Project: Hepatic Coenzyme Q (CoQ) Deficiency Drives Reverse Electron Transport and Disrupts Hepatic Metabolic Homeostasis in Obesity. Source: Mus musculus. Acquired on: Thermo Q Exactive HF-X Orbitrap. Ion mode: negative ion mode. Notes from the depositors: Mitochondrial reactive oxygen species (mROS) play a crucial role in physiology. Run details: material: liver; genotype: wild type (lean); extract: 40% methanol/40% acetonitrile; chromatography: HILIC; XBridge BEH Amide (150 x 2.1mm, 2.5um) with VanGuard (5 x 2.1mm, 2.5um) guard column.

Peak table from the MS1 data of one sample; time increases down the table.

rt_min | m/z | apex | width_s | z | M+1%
12.97 | 114.934 | 9.1e4 | 8 | - | -
12.97 | 196.902 | 5.7e4 | 8 | - | -
12.97 | 273.891 | 4.9e4 | 10 | 1 | 20
12.97 | 274.879 | 4.1e4 | 8 | - | -
12.97 | 144.916 | 3.7e4 | 12 | - | -
12.97 | 314.931 | 2.9e4 | 10 | - | -
12.97 | 196.905 | 2.6e4 | 10 | - | -
12.97 | 176.895 | 2.3e4 | 8 | - | -
12.99 | 236.953 | 1.5e5 | 7 | - | -
12.99 | 273.883 | 9.3e4 | 7 | - | -
12.99 | 350.861 | 5.4e4 | 9 | 1 | 28
12.99 | 118.927 | 4.7e4 | 8 | - | -
12.99 | 156.944 | 4.7e4 | 12 | - | -
12.99 | 426.022 | 2.6e4 | 16 | - | -
12.99 | 237.953 | 2.2e4 | 8 | - | -
12.99 | 270.889 | 2.0e4 | 8 | - | -
12.99 | 535.084 | 2.0e4 | 12 | - | -
13.01 | 78.959 | 1.4e5 | 30 | - | -
13.03 | 173.105 | 5.5e4 | 19 | - | -
13.03 | 174.947 | 2.5e4 | 26 | - | -
13.03 | 276.941 | 1.9e4 | 23 | - | -
13.13 | 82.030 | 9.4e4 | 32 | - | -
13.13 | 158.911 | 8.8e4 | 27 | - | -
13.13 | 191.020 | 7.5e4 | 36 | - | -
13.18 | 96.977 | 1.2e5 | 38 | - | -
13.18 | 136.863 | 1.1e5 | 19 | - | -
13.20 | 134.866 | 1.2e5 | 24 | - | -
13.20 | 155.947 | 1.0e5 | 60 | - | -
13.20 | 304.188 | 7.0e4 | 10 | 1 | 15
13.20 | 156.945 | 5.2e4 | 30 | - | -
13.20 | 254.961 | 4.8e4 | 143 | - | -
13.20 | 230.151 | 4.1e4 | 10 | - | -
13.20 | 136.862 | 2.2e4 | 13 | - | -
13.20 | 146.909 | 2.1e4 | 141 | - | -
13.25 | 99.926 | 4.7e4 | 36 | - | -
13.47 | 158.910 | 8.5e4 | 8 | - | -
13.49 | 136.863 | 1.3e5 | 13 | - | -
13.61 | 172.999 | 1.8e4 | 37 | - | -
13.63 | 114.902 | 1.3e5 | 37 | - | -
13.68 | 96.977 | 9.4e4 | 13 | - | -
13.71 | 230.076 | 1.9e4 | 18 | - | -
13.73 | 229.081 | 3.1e4 | 22 | - | -
13.75 | 114.902 | 2.1e5 | 7 | - | -
13.75 | 156.945 | 5.6e4 | 11 | - | -
13.78 | 166.984 | 1.0e5 | 129 | - | -
13.78 | 160.908 | 6.6e4 | 131 | - | -
13.78 | 178.984 | 3.7e4 | 27 | - | -
13.78 | 319.064 | 3.3e4 | 19 | - | -
13.78 | 207.830 | 2.9e4 | 47 | - | -
13.78 | 370.869 | 2.4e4 | 148 | - | -
13.78 | 172.917 | 2.2e4 | 15 | - | -
13.78 | 181.917 | 2.1e4 | 80 | - | -
13.80 | 101.061 | 1.8e5 | 171 | - | -
13.80 | 203.835 | 9.9e4 | 107 | - | -
13.80 | 179.038 | 8.1e4 | 103 | - | -
13.80 | 185.091 | 7.5e4 | 22 | - | -
13.80 | 236.759 | 4.8e4 | 32 | - | -
13.80 | 192.879 | 3.2e4 | 127 | - | -
13.80 | 267.094 | 2.5e4 | 21 | - | -
13.80 | 253.959 | 2.0e4 | 25 | - | -
13.80 | 313.186 | 1.9e4 | 19 | - | -
13.84 | 158.910 | 1.5e5 | 22 | - | -
13.84 | 118.897 | 3.4e4 | 88 | - | -
13.84 | 180.935 | 3.0e4 | 36 | - | -
13.84 | 94.998 | 1.9e4 | 21 | - | -
13.86 | 293.891 | 1.9e4 | 66 | - | -
13.89 | 234.762 | 1.5e5 | 26 | - | -
13.89 | 212.800 | 3.3e4 | 36 | - | -
13.91 | 232.764 | 2.1e5 | 27 | - | -
13.91 | 158.910 | 1.5e5 | 18 | - | -
13.91 | 230.766 | 1.5e5 | 29 | - | -
13.91 | 221.801 | 1.0e5 | 101 | - | -
13.91 | 116.899 | 6.4e4 | 34 | - | -
13.91 | 256.961 | 5.8e4 | 117 | - | -
13.91 | 197.994 | 5.4e4 | 120 | - | -
13.91 | 225.796 | 5.2e4 | 101 | - | -
13.91 | 116.918 | 3.8e4 | 50 | - | -
13.91 | 214.798 | 2.9e4 | 26 | - | -
13.91 | 178.816 | 2.4e4 | 36 | - | -
13.91 | 176.818 | 2.3e4 | 23 | - | -
13.93 | 82.030 | 1.1e5 | 22 | - | -
13.93 | 116.900 | 1.0e5 | 94 | - | -
13.93 | 114.920 | 7.8e4 | 120 | - | -
13.93 | 138.860 | 5.3e4 | 33 | - | -
13.93 | 173.082 | 1.9e4 | 16 | - | -
13.93 | 294.765 | 1.9e4 | 25 | - | -
14.09 | 121.030 | 1.4e5 | 49 | - | -
14.09 | 96.970 | 1.0e5 | 7 | - | -
14.11 | 290.188 | 4.0e4 | 33 | - | -
14.24 | 136.863 | 1.5e5 | 8 | - | -
14.28 | 198.954 | 7.8e4 | 76 | - | -
14.33 | 136.863 | 1.4e5 | 6 | - | -
14.40 | 96.970 | 1.1e5 | 17 | - | -
14.40 | 103.957 | 1.1e5 | 62 | - | -
14.40 | 214.833 | 2.3e4 | 140 | - | -
14.42 | 95.980 | 1.9e5 | 141 | - | -
14.42 | 100.986 | 1.4e5 | 41 | - | -
14.42 | 158.910 | 1.2e5 | 20 | - | -
14.42 | 96.977 | 1.1e5 | 46 | - | -
14.42 | 82.030 | 9.9e4 | 39 | - | -
14.42 | 178.985 | 2.3e4 | 49 | - | -
14.54 | 136.863 | 2.1e5 | 12 | - | -
14.56 | 96.970 | 1.0e5 | 44 | - | -
14.58 | 101.061 | 1.9e5 | 47 | - | -
14.58 | 178.986 | 2.7e4 | 24 | - | -
14.63 | 158.910 | 1.3e5 | 15 | - | -
14.68 | 114.902 | 1.9e5 | 37 | - | -
14.73 | 176.984 | 1.2e5 | 143 | - | -
14.73 | 119.035 | 8.8e4 | 226 | - | -
14.73 | 304.918 | 7.5e4 | 99 | - | -
14.73 | 362.960 | 6.7e4 | 415 | - | -
14.73 | 159.887 | 3.6e4 | 71 | - | -
14.73 | 182.989 | 3.0e4 | 144 | - | -
14.77 | 212.835 | 2.4e4 | 114 | - | -
14.80 | 158.910 | 1.5e5 | 11 | - | -
14.80 | 94.997 | 1.8e4 | 49 | - | -
14.80 | 446.876 | 1.8e4 | 73 | - | -
14.82 | 100.986 | 1.5e5 | 34 | - | -
14.82 | 280.957 | 1.5e5 | 104 | - | -
14.82 | 96.977 | 1.3e5 | 31 | - | -
14.82 | 114.921 | 1.2e5 | 107 | - | -
14.82 | 82.030 | 1.2e5 | 21 | - | -
14.82 | 223.799 | 9.5e4 | 107 | - | -
14.82 | 205.833 | 9.4e4 | 105 | - | -
14.82 | 346.929 | 7.6e4 | 141 | 1 | 7
14.82 | 386.921 | 4.2e4 | 86 | - | -
14.82 | 428.932 | 3.5e4 | 101 | - | -
14.82 | 222.915 | 3.5e4 | 35 | - | -
14.82 | 370.890 | 3.3e4 | 94 | - | -
14.82 | 336.776 | 2.5e4 | 108 | - | -
14.82 | 141.048 | 1.9e4 | 42 | - | -
14.84 | 264.926 | 7.0e4 | 101 | - | -
14.84 | 262.907 | 2.6e4 | 90 | - | -
14.99 | 158.910 | 1.2e5 | 9 | - | -
15.01 | 136.863 | 1.8e5 | 22 | - | -
15.01 | 298.901 | 2.1e4 | 66 | - | -
15.03 | 103.957 | 1.1e5 | 10 | - | -
15.18 | 134.973 | 3.5e4 | 140 | - | -
15.20 | 103.957 | 1.1e5 | 15 | - | -
15.20 | 198.954 | 1.1e5 | 62 | - | -
15.20 | 238.946 | 2.6e4 | 97 | - | -
15.20 | 140.987 | 1.8e4 | 33 | - | -
15.23 | 147.947 | 2.0e5 | 35 | - | -
15.23 | 240.964 | 1.8e5 | 253 | - | -
15.23 | 121.030 | 1.5e5 | 56 | - | -
15.23 | 322.967 | 1.5e5 | 240 | - | -
15.23 | 235.954 | 6.0e4 | 42 | - | -
15.23 | 380.904 | 5.0e4 | 67 | - | -
15.23 | 462.907 | 2.1e4 | 80 | - | -
15.23 | 364.873 | 2.0e4 | 38 | - | -
15.23 | 172.917 | 1.8e4 | 33 | - | -
15.30 | 340.912 | 5.1e4 | 35 | - | -
15.30 | 178.986 | 3.6e4 | 30 | - | -
15.34 | 216.944 | 2.9e4 | 15 | - | -
15.34 | 232.929 | 2.7e4 | 27 | - | -
15.34 | 140.986 | 2.2e4 | 18 | - | -
15.34 | 257.999 | 2.0e4 | 48 | - | -
15.36 | 119.035 | 7.7e4 | 31 | - | -
15.36 | 422.915 | 4.8e4 | 39 | - | -
15.36 | 236.953 | 4.7e4 | 71 | - | -
15.36 | 438.946 | 4.2e4 | 26 | - | -
15.36 | 504.918 | 2.3e4 | 28 | - | -
15.43 | 99.926 | 7.2e4 | 24 | - | -
15.43 | 165.019 | 4.7e4 | 64 | - | -
15.46 | 96.976 | 1.4e5 | 11 | - | -
15.46 | 202.026 | 3.3e4 | 31 | - | -
15.46 | 238.870 | 2.7e4 | 26 | - | -
15.46 | 316.951 | 2.5e4 | 19 | - | -
15.46 | 242.873 | 1.9e4 | 12 | - | -
15.48 | 112.923 | 2.2e5 | 11 | - | -
15.48 | 220.996 | 2.0e5 | 24 | 1 | 5
15.48 | 236.916 | 1.7e5 | 8 | - | -
15.48 | 374.992 | 1.7e5 | 15 | 1 | 9
15.48 | 158.911 | 1.5e5 | 22 | - | -
15.48 | 238.912 | 1.3e5 | 7 | - | -
15.48 | 332.982 | 1.0e5 | 19 | 1 | 8
15.48 | 338.999 | 9.6e4 | 129 | 1 | 12
15.48 | 290.971 | 9.3e4 | 21 | - | -
15.48 | 178.945 | 9.1e4 | 8 | - | -
15.48 | 96.960 | 8.3e4 | 10 | - | -
15.48 | 381.009 | 7.8e4 | 32 | - | -
15.48 | 234.976 | 7.4e4 | 274 | - | -
15.48 | 414.985 | 7.2e4 | 18 | 1 | 9
15.48 | 456.996 | 6.2e4 | 15 | - | -
15.48 | 294.942 | 6.2e4 | 10 | - | -
15.48 | 398.954 | 6.2e4 | 24 | 1 | 12
15.48 | 248.961 | 5.9e4 | 31 | - | -
15.48 | 274.940 | 5.7e4 | 22 | - | -
15.48 | 356.943 | 5.1e4 | 29 | - | -
15.48 | 235.974 | 5.0e4 | 28 | - | -
15.48 | 240.871 | 4.7e4 | 19 | - | -
15.48 | 296.937 | 4.1e4 | 7 | - | -
15.48 | 156.997 | 4.0e4 | 19 | - | -
15.48 | 480.957 | 3.5e4 | 22 | - | -
15.48 | 156.943 | 3.3e4 | 22 | - | -
15.48 | 234.872 | 3.3e4 | 15 | - | -
15.48 | 237.871 | 3.2e4 | 24 | - | -
15.48 | 236.971 | 2.9e4 | 25 | - | -
15.48 | 237.916 | 2.9e4 | 7 | - | -
15.48 | 136.975 | 2.8e4 | 29 | - | -
15.48 | 158.993 | 2.8e4 | 21 | - | -
15.48 | 177.949 | 2.4e4 | 11 | - | -
15.48 | 496.988 | 2.4e4 | 15 | - | -
15.48 | 260.952 | 2.3e4 | 10 | - | -
15.48 | 556.943 | 2.2e4 | 10 | - | -
15.48 | 283.029 | 2.1e4 | 21 | - | -
15.48 | 463.012 | 2.0e4 | 20 | - | -
15.48 | 315.927 | 2.0e4 | 10 | - | -
15.48 | 239.911 | 1.8e4 | 7 | - | -
15.48 | 239.872 | 1.8e4 | 14 | - | -
15.48 | 313.897 | 1.8e4 | 10 | - | -
15.48 | 580.904 | 1.8e4 | 8 | - | -
15.50 | 178.986 | 5.3e4 | 14 | - | -
15.50 | 175.953 | 3.6e4 | 15 | - | -
15.50 | 314.894 | 3.1e4 | 8 | - | -
15.50 | 235.920 | 2.6e4 | 8 | - | -
15.52 | 99.926 | 1.9e5 | 5 | - | -
15.52 | 117.929 | 1.4e5 | 26 | 1 | 7
15.52 | 192.912 | 8.6e4 | 9 | - | -
15.52 | 114.934 | 5.7e4 | 8 | - | -
15.52 | 144.916 | 4.8e4 | 7 | - | -
15.52 | 118.927 | 3.4e4 | 12 | - | -
15.52 | 177.903 | 2.5e4 | 9 | - | -
15.52 | 141.921 | 2.2e4 | 7 | - | -
15.52 | 196.905 | 1.9e4 | 11 | - | -
15.52 | 274.880 | 1.9e4 | 11 | - | -
15.55 | 273.891 | 9.1e4 | 8 | - | -
15.55 | 255.881 | 4.7e4 | 9 | - | -
15.55 | 276.941 | 2.5e4 | 11 | - | -
15.57 | 191.020 | 1.0e5 | 32 | - | -
15.57 | 78.959 | 9.9e4 | 13 | - | -
15.59 | 112.923 | 1.1e5 | 14 | - | -
15.59 | 178.973 | 3.5e4 | 33 | - | -
15.64 | 95.980 | 1.9e5 | 9 | - | -
15.64 | 94.997 | 2.1e4 | 33 | - | -
15.66 | 98.972 | 1.2e5 | 14 | - | -
15.66 | 156.944 | 1.1e5 | 14 | - | -
15.66 | 154.062 | 4.2e4 | 33 | - | -
15.68 | 100.986 | 1.1e5 | 22 | - | -
15.68 | 119.035 | 9.9e4 | 210 | - | -
15.71 | 101.061 | 1.6e5 | 15 | - | -
15.78 | 178.984 | 6.4e4 | 15 | - | -
15.78 | 167.984 | 3.7e4 | 74 | - | -
15.78 | 168.981 | 2.5e4 | 24 | - | -
15.78 | 184.994 | 1.9e4 | 39 | - | -
15.78 | 159.066 | 1.9e4 | 95 | - | -
15.80 | 227.005 | 7.3e4 | 155 | - | -
15.85 | 221.031 | 6.7e4 | 61 | 1 | 11
15.85 | 172.917 | 3.9e4 | 19 | - | -
15.88 | 254.961 | 9.5e4 | 66 | - | -
15.88 | 250.982 | 3.6e4 | 68 | - | -
15.88 | 196.903 | 3.3e4 | 31 | - | -
15.88 | 221.082 | 2.4e4 | 148 | - | -
15.90 | 121.030 | 1.4e5 | 33 | - | -
15.90 | 178.984 | 6.5e4 | 14 | - | -
15.90 | 257.016 | 4.5e4 | 85 | - | -
15.90 | 278.001 | 2.0e4 | 33 | - | -
15.97 | 156.999 | 4.1e4 | 48 | - | -
15.97 | 174.947 | 2.1e4 | 45 | - | -
15.99 | 82.030 | 9.7e4 | 11 | - | -
16.08 | 96.977 | 1.9e5 | 46 | - | -
16.08 | 123.902 | 1.8e5 | 18 | - | -
16.08 | 94.964 | 2.7e4 | 16 | - | -
16.08 | 147.030 | 2.6e4 | 101 | - | -
16.10 | 178.984 | 5.3e4 | 11 | - | -
16.15 | 94.998 | 2.7e4 | 31 | - | -
16.23 | 96.970 | 1.2e5 | 25 | - | -
16.27 | 172.875 | 1.8e4 | 60 | - | -
16.29 | 94.998 | 2.9e4 | 14 | - | -
16.32 | 101.061 | 1.8e5 | 27 | - | -
16.32 | 178.984 | 5.6e4 | 17 | - | -
16.34 | 121.030 | 1.5e5 | 39 | - | -
16.36 | 173.041 | 2.0e4 | 73 | - | -
16.39 | 172.999 | 4.6e4 | 16 | - | -
16.39 | 77.970 | 4.6e4 | 77 | - | -
16.41 | 96.977 | 2.0e5 | 14 | - | -
16.41 | 175.954 | 2.9e4 | 130 | - | -
16.43 | 123.902 | 1.9e5 | 24 | - | -
16.43 | 172.917 | 4.4e4 | 8 | - | -
16.43 | 140.986 | 1.8e4 | 8 | - | -
16.45 | 101.061 | 1.8e5 | 13 | - | -
16.48 | 112.923 | 8.5e4 | 47 | - | -
16.50 | 94.998 | 2.7e4 | 18 | - | -
16.54 | 194.940 | 2.0e4 | 32 | - | -
16.57 | 94.964 | 2.8e4 | 28 | - | -
16.59 | 172.875 | 1.9e4 | 56 | - | -
16.61 | 100.986 | 1.7e5 | 53 | - | -
16.61 | 194.940 | 2.0e4 | 26 | - | -
16.63 | 101.061 | 1.9e5 | 18 | - | -
16.63 | 214.985 | 7.9e4 | 141 | - | -
16.63 | 210.959 | 7.1e4 | 120 | - | -
16.63 | 304.918 | 5.7e4 | 155 | - | -
16.63 | 158.909 | 5.2e4 | 37 | - | -
16.63 | 173.000 | 4.6e4 | 25 | - | -
16.63 | 328.984 | 2.9e4 | 152 | - | -
16.63 | 234.762 | 2.8e4 | 13 | - | -
16.63 | 232.764 | 2.8e4 | 35 | - | -
16.63 | 121.014 | 2.7e4 | 5 | - | -
16.63 | 136.862 | 2.7e4 | 27 | - | -
16.63 | 236.992 | 1.9e4 | 141 | - | -
16.65 | 176.984 | 1.5e5 | 76 | - | -
16.65 | 173.082 | 3.3e4 | 7 | - | -
16.67 | 83.025 | 4.0e4 | 87 | - | -
16.72 | 96.970 | 9.8e4 | 63 | - | -
16.72 | 172.916 | 4.0e4 | 23 | - | -
16.79 | 254.961 | 7.4e4 | 10 | - | -
16.81 | 121.014 | 1.9e4 | 15 | - | -
16.83 | 234.872 | 1.8e4 | 31 | - | -
16.88 | 96.977 | 1.9e5 | 33 | - | -
16.88 | 100.986 | 1.7e5 | 22 | - | -
16.88 | 143.916 | 6.4e4 | 73 | - | -
16.91 | 273.883 | 3.5e4 | 44 | - | -
16.93 | 101.061 | 1.7e5 | 8 | - | -
17.04 | 94.998 | 3.0e4 | 32 | - | -
17.07 | 96.977 | 1.9e5 | 10 | - | -
17.07 | 272.883 | 1.7e5 | 122 | - | -
17.07 | 123.902 | 1.5e5 | 14 | - | -
17.07 | 198.954 | 1.1e5 | 172 | - | -
17.07 | 254.961 | 8.5e4 | 43 | - | -
17.07 | 350.861 | 3.0e4 | 57 | 1 | 37
17.07 | 370.890 | 2.2e4 | 98 | - | -
17.07 | 274.880 | 2.0e4 | 94 | - | -
17.07 | 121.014 | 1.8e4 | 11 | - | -
17.13 | 204.971 | 1.4e5 | 98 | - | -
17.13 | 144.976 | 5.1e4 | 267 | - | -
17.15 | 172.917 | 3.8e4 | 24 | - | -
17.22 | 101.061 | 1.7e5 | 10 | - | -
17.27 | 156.999 | 4.0e4 | 18 | - | -
17.31 | 178.984 | 4.3e4 | 21 | - | -
17.31 | 352.946 | 2.5e4 | 17 | - | -
17.34 | 173.000 | 3.2e4 | 7 | - | -
17.46 | 101.061 | 1.8e5 | 11 | - | -
17.50 | 94.997 | 2.1e4 | 15 | - | -
17.53 | 123.902 | 2.0e5 | 17 | - | -
17.53 | 100.986 | 1.8e5 | 40 | - | -
17.53 | 142.020 | 1.4e5 | 97 | - | -
17.53 | 252.970 | 1.2e5 | 154 | - | -
17.53 | 82.030 | 1.1e5 | 88 | - | -
17.53 | 98.972 | 9.5e4 | 27 | - | -
17.53 | 103.040 | 4.8e4 | 70 | - | -
17.53 | 94.964 | 2.7e4 | 28 | - | -
17.53 | 176.843 | 2.6e4 | 100 | - | -
17.53 | 178.843 | 2.5e4 | 89 | - | -
17.55 | 112.922 | 1.2e5 | 7 | - | -
17.55 | 75.009 | 1.8e4 | 186 | - | -
17.58 | 172.916 | 4.6e4 | 14 | - | -
17.60 | 101.061 | 1.9e5 | 13 | - | -
17.60 | 178.984 | 4.5e4 | 11 | - | -
17.60 | 161.046 | 3.1e4 | 141 | - | -
17.60 | 80.917 | 1.8e4 | 28 | - | -
17.65 | 158.911 | 8.6e4 | 137 | - | -
17.67 | 434.932 | 2.0e4 | 28 | - | -
17.72 | 114.902 | 1.6e5 | 40 | - | -
17.72 | 156.952 | 3.1e4 | 183 | - | -
17.72 | 178.841 | 2.1e4 | 46 | - | -
17.74 | 100.986 | 1.4e5 | 7 | - | -
17.74 | 312.899 | 9.2e4 | 54 | - | -
17.74 | 233.979 | 7.0e4 | 157 | 1 | 25
17.74 | 293.945 | 5.3e4 | 44 | 1 | 23
17.74 | 244.961 | 4.8e4 | 137 | - | -
17.74 | 78.967 | 4.3e4 | 130 | - | -
17.74 | 352.929 | 3.9e4 | 37 | - | -
17.74 | 316.982 | 1.9e4 | 41 | - | -
17.76 | 82.030 | 1.1e5 | 13 | - | -
17.76 | 173.000 | 4.5e4 | 14 | - | -
17.76 | 94.998 | 3.1e4 | 14 | - | -
17.76 | 175.962 | 1.9e4 | 30 | - | -
17.81 | 156.005 | 3.9e4 | 173 | - | -
17.83 | 194.940 | 4.6e4 | 15 | - | -
17.85 | 174.962 | 1.8e5 | 178 | - | -
17.85 | 178.983 | 7.0e4 | 11 | - | -
17.85 | 96.970 | 5.0e4 | 6 | - | -
17.85 | 172.917 | 5.0e4 | 34 | - | -
17.85 | 175.954 | 4.1e4 | 29 | - | -
17.85 | 198.966 | 4.1e4 | 13 | - | -
17.85 | 220.996 | 4.1e4 | 11 | - | -
17.85 | 192.879 | 3.2e4 | 38 | - | -
17.85 | 116.918 | 2.7e4 | 55 | - | -
17.85 | 214.969 | 2.6e4 | 41 | - | -
17.88 | 370.869 | 1.8e5 | 47 | 1 | 28
17.88 | 311.902 | 1.3e5 | 53 | 1 | 18
17.88 | 334.939 | 1.0e5 | 48 | 1 | 26
17.88 | 246.981 | 9.9e4 | 157 | - | -
17.88 | 149.108 | 6.9e4 | 15 | - | -
17.88 | 294.888 | 6.0e4 | 59 | - | -
17.88 | 142.996 | 5.3e4 | 45 | - | -
17.88 | 430.835 | 3.3e4 | 27 | - | -
17.88 | 172.875 | 2.3e4 | 38 | - | -
17.88 | 310.918 | 2.0e4 | 31 | - | -
17.90 | 256.961 | 2.1e5 | 64 | - | -
17.90 | 112.923 | 1.4e5 | 49 | - | -
17.90 | 293.891 | 9.4e4 | 53 | - | -
17.90 | 116.900 | 7.9e4 | 27 | - | -
17.90 | 286.974 | 4.4e4 | 155 | - | -
17.90 | 314.928 | 3.9e4 | 48 | - | -
17.90 | 94.964 | 3.6e4 | 8 | - | -
17.90 | 394.905 | 2.4e4 | 41 | - | -
17.92 | 204.971 | 2.0e5 | 90 | - | -
17.92 | 156.944 | 1.6e5 | 60 | - | -
17.92 | 100.986 | 1.6e5 | 11 | - | -
